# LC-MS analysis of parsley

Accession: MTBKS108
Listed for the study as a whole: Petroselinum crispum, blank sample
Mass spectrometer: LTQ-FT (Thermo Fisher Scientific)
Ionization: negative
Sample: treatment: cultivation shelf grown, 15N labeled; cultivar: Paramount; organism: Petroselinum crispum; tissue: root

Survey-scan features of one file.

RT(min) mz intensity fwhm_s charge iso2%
13.00 518.8404 3.4e4 47 - -
13.00 1348.9409 2.9e4 47 - -
13.00 483.0751 2.9e4 49 - -
13.00 482.1039 2.6e4 47 - -
13.00 1354.0206 2.5e4 43 - -
13.00 559.4537 2.4e4 49 - -
13.00 519.5898 2.2e4 45 2 -
13.00 841.1339 2.2e4 39 - -
13.00 1074.3546 2.1e4 10 - -
13.00 564.7235 2.1e4 49 - -
13.00 520.3414 2.0e4 45 - -
13.00 520.9697 1.9e4 30 - -
13.00 405.1186 1.8e4 18 - -
13.00 387.1045 1.7e4 22 - -
13.00 745.5458 1.5e4 20 - -
13.00 450.2257 1.5e4 38 - -
13.00 729.1392 1.4e4 18 - -
13.00 963.5447 1.3e4 55 - -
13.00 405.1762 1.3e4 22 - -
13.00 449.3821 1.3e4 51 - -
13.03 562.9559 6.2e4 51 - -
13.03 748.6497 4.9e4 47 - -
13.03 959.6889 4.8e4 47 - -
13.03 675.7557 3.8e4 47 - -
13.03 614.1815 3.5e4 26 - -
13.03 145.8491 3.4e4 14 - -
13.03 839.1715 3.0e4 47 - -
13.03 671.9683 2.6e4 47 - -
13.03 845.0860 2.5e4 47 - -
13.03 552.7632 2.5e4 14 - -
13.03 733.2415 2.2e4 30 - -
13.03 482.4272 2.1e4 54 - -
13.03 502.5212 2.0e4 21 - -
13.03 502.5125 1.9e4 36 - -
13.03 405.1166 1.9e4 24 - -
13.03 385.0989 1.8e4 16 - -
13.03 225.0617 1.7e4 43 - -
13.03 368.5157 1.7e4 36 - -
13.03 405.1228 1.5e4 16 - -
13.03 731.2141 1.4e4 28 - -
13.03 670.7155 1.3e4 26 - -
13.03 713.2004 1.2e4 30 - -
13.03 729.1491 1.1e4 19 - -
13.07 964.8370 6.7e4 47 - -
13.07 962.2560 6.4e4 47 - -
13.07 967.4318 5.4e4 49 - -
13.07 516.9762 5.2e4 55 - -
13.07 405.0894 5.2e4 20 1 -
13.07 673.2262 4.1e4 51 - -
13.07 729.1919 4.1e4 24 - -
13.07 563.8382 3.6e4 58 - -
13.07 847.0762 3.2e4 53 - -
13.07 426.1254 3.0e4 28 - -
13.07 483.7247 3.0e4 45 - -
13.07 846.0802 3.0e4 49 - -
13.07 1343.9027 3.0e4 49 - -
13.07 729.2615 2.8e4 26 - -
13.07 732.7102 2.8e4 30 - -
13.07 966.1328 2.4e4 47 - -
13.07 697.2051 2.4e4 30 - -
13.07 729.1811 2.1e4 22 1 -
13.07 561.6374 2.1e4 51 - -
13.07 562.5157 2.0e4 56 - -
13.07 921.2641 1.8e4 39 - -
13.07 345.4850 1.7e4 17 - -
13.07 449.9440 1.6e4 49 - -
13.07 729.1687 1.4e4 22 - -
13.07 505.1413 1.3e4 16 - -
13.07 425.2089 1.3e4 47 - -
13.07 448.5415 1.3e4 51 - -
13.07 729.1254 1.2e4 22 - -
13.07 394.8393 1.2e4 26 - -
13.10 405.0935 5.5e4 17 1 -
13.10 1120.6263 4.8e4 49 - -
13.10 387.1205 2.7e4 24 - -
13.10 1381.8521 2.5e4 38 - -
13.10 1129.4228 1.8e4 45 - -
13.10 377.0859 1.8e4 24 - -
13.10 614.1480 1.7e4 28 - -
13.10 729.1620 1.6e4 21 - -
13.10 729.2749 1.6e4 28 - -
13.10 728.9875 1.5e4 22 - -
13.10 1118.8838 1.4e4 42 - -
13.10 729.4706 1.2e4 28 - -
13.10 569.1945 1.2e4 21 - -
13.10 1432.4582 1.2e4 13 - -
13.10 387.1017 1.1e4 22 - -
13.14 145.8491 3.7e4 14 - -
13.14 960.9703 1.6e4 24 - -
13.14 341.1040 1.6e4 20 - -
13.14 559.8889 1.5e4 76 - -
13.14 759.2426 1.5e4 26 - -
13.17 727.2153 6.4e4 28 - -
13.17 614.1889 3.8e4 28 - -
13.17 673.1971 3.7e4 17 - -
13.17 432.1079 3.2e4 60 - -
13.17 552.7708 2.9e4 17 - -
13.17 1015.3138 2.6e4 15 - -
13.17 674.4884 2.6e4 49 - -
13.17 683.2095 2.4e4 24 - -
13.17 450.5076 2.1e4 47 - -
13.17 480.1732 1.7e4 49 - -
13.17 325.1627 1.4e4 17 - -
13.17 729.2882 1.3e4 26 - -
13.17 729.1566 1.3e4 20 - -
13.21 562.0762 5.7e4 51 - -
13.21 227.0773 5.4e4 24 - -
13.21 729.2545 5.2e4 28 1 18
13.21 1070.8437 4.4e4 18 - -
13.21 729.1991 3.1e4 28 - -
13.21 615.7971 2.6e4 51 - -
13.21 207.0512 2.5e4 33 - -
13.21 789.6679 2.3e4 26 - -
13.21 1381.8835 2.1e4 19 - -
13.21 1105.5130 2.1e4 30 - -
13.21 516.2343 2.0e4 47 - -
13.21 1413.4666 1.7e4 13 - -
13.21 757.2261 1.6e4 19 - -
13.21 681.2104 1.6e4 13 - -
13.24 1070.3418 6.9e4 16 - -
13.24 1241.4020 5.3e4 14 2 -
13.24 1124.1283 4.8e4 47 - -
13.24 404.1049 4.6e4 8 - -
13.24 1127.6525 4.0e4 47 - -
13.24 1122.3748 3.6e4 47 - -
13.24 1125.8878 3.2e4 47 - -
13.24 207.0506 2.8e4 26 - -
13.24 518.0931 2.6e4 49 - -
13.24 520.7181 2.2e4 49 - -
13.24 768.2417 2.2e4 14 - -
13.24 491.1256 1.9e4 12 - -
13.24 730.2542 1.8e4 28 - -
13.24 840.1516 1.7e4 49 - -
13.24 563.1467 1.7e4 27 - -
13.24 533.1363 1.7e4 24 - -
13.24 480.8151 1.6e4 51 - -
13.24 450.7899 1.5e4 53 - -
13.24 611.6090 1.4e4 38 - -
13.24 729.1304 1.2e4 13 - -
13.28 517.7203 6.5e4 51 - -
13.28 903.2684 6.0e4 36 2 -
13.28 1245.3893 3.9e4 14 2 -
13.28 547.2147 3.8e4 8 - -
13.28 518.4665 3.2e4 51 - -
13.28 368.5053 2.3e4 16 - -
13.28 1105.4930 2.3e4 10 - -
13.28 325.1526 1.6e4 34 - -
13.28 1416.9507 1.5e4 11 - -
13.31 732.2085 3.9e4 48 1 -
13.31 1151.3689 3.0e4 17 2 -
13.31 579.1784 2.9e4 18 - -
13.31 479.8529 2.8e4 49 - -
13.31 751.7787 2.6e4 49 - -
13.31 1156.3598 2.3e4 21 - -
13.31 985.2987 2.1e4 17 - -
13.31 520.2160 1.8e4 55 - -
13.31 749.4296 1.7e4 47 - -
13.31 747.8723 1.4e4 21 - -
13.31 889.2683 1.2e4 11 - -
13.31 368.5199 1.2e4 23 - -
13.34 1007.3328 5.7e4 13 1 -
13.34 773.2204 4.5e4 34 1 -
13.34 677.0276 4.4e4 51 - -
13.34 1251.3924 3.4e4 11 1 -
13.34 651.2253 2.9e4 15 - -
13.34 935.2741 2.8e4 15 - -
13.34 1326.9173 1.9e4 13 - -
13.34 419.1409 1.8e4 9 - -
13.34 771.2407 1.6e4 10 - -
13.34 1232.8972 1.3e4 13 - -
13.34 368.5104 1.2e4 19 - -
13.37 191.0555 4.9e4 9 - -
13.37 1065.3243 2.8e4 9 2 -
13.37 1215.3936 2.7e4 7 - -
13.37 975.2470 2.1e4 17 - -
13.37 633.2022 1.9e4 9 - -
13.37 181.0719 1.9e4 69 - -
13.37 1097.3282 1.9e4 7 - -
13.37 345.4804 1.4e4 50 - -
13.37 960.9707 1.2e4 19 - -
13.37 549.1790 1.2e4 20 - -
13.37 980.3078 1.1e4 11 - -
13.40 943.2574 5.3e4 17 1 -
13.40 1155.3561 3.9e4 17 2 -
13.40 531.1570 2.3e4 19 - -
13.40 1236.3852 2.1e4 11 - -
13.40 588.1786 1.4e4 9 - -
13.40 951.3040 1.2e4 29 - -
13.43 984.2957 5.1e4 13 2 -
13.43 601.1315 4.1e4 19 - -
13.43 601.1383 3.1e4 13 - -
13.43 813.2354 3.0e4 15 2 -
13.43 255.0489 2.7e4 13 - -
13.43 399.1147 1.8e4 7 - -
13.43 1023.3274 1.1e4 7 - -
13.46 690.9701 2.2e4 8 - -
13.46 552.7787 2.1e4 8 - -
13.46 281.0514 1.6e4 12 - -
13.46 789.6789 1.5e4 8 - -
13.46 225.0616 1.5e4 15 - -
